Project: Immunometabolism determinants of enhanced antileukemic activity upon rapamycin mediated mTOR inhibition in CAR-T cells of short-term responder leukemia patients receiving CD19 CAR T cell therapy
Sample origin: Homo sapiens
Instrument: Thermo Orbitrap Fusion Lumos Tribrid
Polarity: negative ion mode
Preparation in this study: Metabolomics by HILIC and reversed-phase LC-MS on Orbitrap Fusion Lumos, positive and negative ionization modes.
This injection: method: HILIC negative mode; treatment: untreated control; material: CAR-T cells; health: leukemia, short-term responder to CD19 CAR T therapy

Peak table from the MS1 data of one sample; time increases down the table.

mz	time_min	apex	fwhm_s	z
178.062	15.28	1.6e5	5	-
123.020	15.28	1.6e5	5	-
133.041	15.28	1.6e5	5	-
98.036	15.28	1.6e5	5	-
161.047	15.28	1.5e5	5	-
112.040	15.28	1.4e5	5	-
187.063	15.28	1.4e5	5	-
146.036	15.28	1.4e5	4	-
110.025	15.28	1.4e5	5	-
110.044	15.28	1.4e5	5	-
138.031	15.28	1.4e5	5	-
151.051	15.28	1.3e5	5	-
150.031	15.28	1.3e5	4	-
126.031	15.28	1.3e5	5	-
155.046	15.28	1.2e5	21	-
82.041	15.28	1.1e5	5	-
97.004	15.28	1.0e5	4	-
177.078	15.28	9.8e4	5	-
193.073	15.28	9.8e4	5	-
191.057	15.28	9.8e4	4	-
141.031	15.28	8.6e4	20	-
100.040	15.28	8.5e4	5	-
201.078	15.28	8.3e4	5	-
135.020	15.28	8.3e4	4	-
111.056	15.28	8.1e4	5	-
94.005	15.28	8.0e4	4	-
80.002	15.28	7.8e4	4	-
79.030	15.28	7.7e4	5	-
101.036	15.28	7.7e4	13	-
176.047	15.28	7.4e4	5	-
167.046	15.28	7.3e4	5	-
149.036	15.28	7.3e4	4	-
135.031	15.28	7.2e4	4	-
180.078	15.28	7.0e4	5	-
203.057	15.28	6.5e4	4	-
109.004	15.28	5.9e4	5	-
194.057	15.28	5.8e4	5	-
158.036	15.28	5.7e4	5	-
85.041	15.28	5.7e4	5	-
124.015	15.28	5.6e4	4	-
